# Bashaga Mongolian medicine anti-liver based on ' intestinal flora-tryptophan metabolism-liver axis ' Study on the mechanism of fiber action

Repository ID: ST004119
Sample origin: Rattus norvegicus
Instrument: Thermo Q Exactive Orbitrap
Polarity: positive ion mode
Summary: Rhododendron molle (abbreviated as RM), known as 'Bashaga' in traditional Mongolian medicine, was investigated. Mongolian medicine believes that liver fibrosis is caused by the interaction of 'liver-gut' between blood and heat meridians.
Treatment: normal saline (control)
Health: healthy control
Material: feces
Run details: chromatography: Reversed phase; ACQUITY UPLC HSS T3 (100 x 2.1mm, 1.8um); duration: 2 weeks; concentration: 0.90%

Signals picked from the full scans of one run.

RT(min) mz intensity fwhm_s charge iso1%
8.82 293.211 3.6e5 13 - -
8.82 450.358 3.5e5 13 - -
8.82 397.310 3.2e5 15 - -
8.82 469.330 1.2e5 11 - -
8.86 199.170 1.2e6 9 - -
8.86 163.148 1.2e6 11 - -
8.86 600.432 1.1e6 9 1 32
8.86 195.175 1.1e6 13 - -
8.86 427.321 1.0e6 11 - -
8.86 213.185 1.0e6 13 - -
8.86 396.205 9.5e5 9 - -
8.86 541.335 8.9e5 11 - -
8.86 227.201 8.9e5 13 - -
8.86 209.190 8.9e5 11 - -
8.86 153.128 7.8e5 6 - -
8.86 167.143 7.6e5 13 - -
8.86 139.112 6.0e5 11 - -
8.86 157.123 5.3e5 13 - -
8.86 457.368 5.0e5 13 - -
8.86 357.300 4.8e5 13 - -
8.86 241.216 4.6e5 6 - -
8.86 832.526 4.5e5 13 1 37
8.86 223.206 4.3e5 13 - -
8.86 411.326 4.2e5 13 - -
8.86 444.322 4.0e5 17 - -
8.86 339.290 3.8e5 9 - -
8.86 307.227 3.6e5 9 - -
8.86 125.096 3.6e5 11 - -
8.86 291.232 2.9e5 13 - -
8.86 425.305 2.5e5 11 - -
8.86 414.381 1.8e5 54 - -
8.89 203.143 1.6e6 6 - -
8.89 443.353 1.3e6 11 1 35
8.89 441.337 1.2e6 11 - -
8.89 285.242 1.1e6 9 - -
8.89 149.133 1.1e6 11 - -
8.89 191.180 9.7e5 11 - -
8.89 573.408 8.9e5 9 - -
8.89 181.159 8.1e5 9 - -
8.89 185.154 7.7e5 9 - -
8.89 135.117 7.7e5 13 - -
8.89 171.138 6.7e5 6 - -
8.89 481.293 6.5e5 9 - -
8.89 121.102 6.1e5 11 - -
8.89 595.422 6.0e5 9 2 47
8.89 455.313 5.8e5 19 - -
8.89 177.128 4.8e5 11 - -
8.89 397.347 3.7e5 9 - -
8.89 379.336 3.2e5 11 - -
8.89 515.371 3.2e5 11 - -
8.89 191.143 3.1e5 24 - -
8.89 109.102 3.0e5 15 - -
8.89 123.117 3.0e5 13 - -
8.89 513.355 2.8e5 11 - -
8.89 503.335 2.4e5 9 - -
8.89 107.086 2.2e5 15 - -
8.89 381.316 2.2e5 11 - -
8.89 505.351 2.0e5 11 - -
8.89 445.330 1.9e5 17 - -
8.89 501.341 1.8e5 11 - -
8.89 463.244 1.7e5 15 - -
8.89 806.487 1.5e5 28 - -
8.89 382.244 1.5e5 32 - -
8.89 137.133 1.5e5 11 - -
8.89 533.293 1.4e5 24 - -
8.89 195.020 1.3e5 19 - -
8.93 556.406 1.7e6 11 1 29
8.93 331.263 1.6e6 9 - -
8.93 357.279 1.6e6 11 1 23
8.93 189.164 1.4e6 11 - -
8.93 203.180 1.3e6 11 - -
8.93 313.253 1.3e6 6 - -
8.93 219.174 1.2e6 11 - -
8.93 259.206 1.1e6 9 - -
8.93 175.148 1.1e6 9 - -
8.93 327.268 9.6e5 6 - -
8.93 217.195 8.8e5 11 - -
8.93 497.361 8.2e5 11 1 51
8.93 349.274 8.1e5 13 - -
8.93 231.175 7.8e5 9 - -
8.93 468.384 7.7e5 11 - -
8.93 200.228 7.7e5 69 - -
8.93 375.290 7.5e5 13 - -
8.93 277.216 7.4e5 13 - -
8.93 133.101 7.1e5 9 - -
8.93 233.190 6.9e5 9 - -
8.93 697.522 6.8e5 6 - -
8.93 531.366 6.7e5 9 - -
8.93 193.159 5.9e5 9 - -
8.93 207.175 5.8e5 13 - -
8.93 647.449 5.7e5 13 - -
8.93 205.159 5.5e5 9 - -
8.93 215.180 5.3e5 11 - -
8.93 339.268 5.2e5 9 - -
8.93 201.164 5.2e5 11 - -
8.93 173.133 4.9e5 11 - -
8.93 159.117 4.7e5 15 - -
8.93 161.133 4.7e5 11 - -
8.93 147.117 4.7e5 9 - -
8.93 345.279 4.5e5 9 - -
8.93 498.323 4.3e5 13 - -
8.93 145.101 4.2e5 15 - -
8.93 217.159 3.9e5 9 - -
8.93 586.419 3.8e5 6 - -
8.93 377.269 3.7e5 13 - -
8.93 457.329 3.6e5 15 - -
8.93 187.148 3.4e5 11 - -
8.93 263.201 3.3e5 11 - -
8.93 381.352 3.2e5 9 - -
8.93 417.244 3.1e5 19 - -
8.93 285.222 3.1e5 13 - -
8.93 271.206 2.9e5 9 - -
8.93 119.086 2.7e5 17 - -
8.93 349.235 2.5e5 15 - -
8.93 435.444 2.1e5 13 - -
8.93 149.096 1.9e5 39 - -
8.93 445.277 1.7e5 17 - -
8.93 447.347 1.6e5 37 - -
8.93 572.365 1.1e5 35 - -
8.97 551.395 1.0e6 9 2 65
8.97 229.195 3.1e5 9 - -
8.97 405.352 3.0e5 24 - -
8.97 512.356 2.6e5 9 - -
8.97 465.298 2.6e5 9 - -
8.97 491.374 1.8e5 43 - -
8.97 226.108 1.4e5 11 - -
8.97 214.253 1.2e5 39 - -
9.00 347.295 1.3e6 9 1 24
9.00 405.300 9.0e5 13 1 30
9.00 531.860 7.4e5 7 2 54
9.00 110.522 6.7e5 22 - -
9.00 413.378 5.9e5 71 - -
9.00 833.480 4.1e5 17 1 60
9.00 615.315 3.7e5 11 - -
9.00 130.155 2.5e5 46 - -
9.00 415.321 2.5e5 37 - -
9.00 116.107 1.5e5 24 - -
9.00 330.300 1.3e5 24 - -
9.00 769.425 1.3e5 15 - -
9.00 217.980 1.3e5 11 - -
9.00 475.252 1.3e5 24 - -
9.00 514.323 1.2e5 15 - -
9.04 585.473 1.0e6 7 - -
9.04 509.847 7.7e5 7 2 65
9.04 747.443 4.4e5 30 1 52
9.04 281.211 2.1e5 11 - -
9.04 160.984 1.6e5 17 - -
9.04 131.165 1.2e5 11 - -
9.04 125.964 1.1e5 28 - -
9.04 721.326 1.0e5 11 - -
9.08 389.269 1.4e6 11 - -
9.08 487.834 1.3e6 9 2 46
9.08 473.309 6.5e5 11 - -
9.08 476.843 6.4e5 9 - -
9.08 263.158 5.4e5 9 - -
9.08 499.376 4.1e5 30 1 35
9.08 327.290 1.6e5 11 - -
9.08 413.342 1.6e5 13 - -
9.08 147.121 1.5e5 56 - -
9.08 447.290 1.5e5 15 - -
9.08 528.317 1.5e5 85 - -
9.08 864.528 1.4e5 9 - -
9.08 541.812 1.4e5 20 - -
9.08 739.378 1.4e5 17 - -
9.08 489.231 1.2e5 30 - -
9.08 130.522 1.2e5 11 - -
9.08 157.994 1.1e5 17 - -
9.08 545.324 1.1e5 26 - -
9.11 310.274 1.5e6 11 1 19
9.11 546.353 4.6e5 9 - -
9.11 499.324 4.0e5 17 - -
9.11 717.396 3.6e5 17 1 43
9.11 295.263 3.3e5 20 - -
9.11 519.405 1.6e5 20 - -
9.11 200.220 1.1e5 26 - -
9.15 465.821 1.4e6 9 - -
9.15 429.283 1.1e6 7 - -
9.15 371.295 9.7e5 9 - -
9.15 454.830 9.6e5 9 - -
9.15 908.652 6.9e5 9 - -
9.15 293.248 5.0e5 9 - -
9.15 359.202 4.0e5 22 2 45
9.15 473.326 2.0e5 17 - -
9.15 364.233 1.9e5 85 - -
9.15 422.275 9.9e4 20 - -
9.18 443.808 1.4e6 9 2 56
9.18 864.626 1.2e6 11 - -
9.18 432.817 1.1e6 9 - -
9.18 309.243 8.5e5 7 - -
9.18 200.228 7.2e5 48 - -
9.18 432.769 4.7e5 32 2 33
9.18 123.079 4.1e5 15 - -
9.18 125.091 3.7e5 13 - -
9.18 199.988 2.1e5 13 - -
9.18 166.983 8.9e4 17 - -
9.22 396.205 1.5e6 9 - -
9.22 421.794 1.1e6 6 2 52
9.22 245.226 1.0e6 9 - -
9.22 411.326 8.5e5 9 - -
9.22 321.240 8.2e5 15 - -
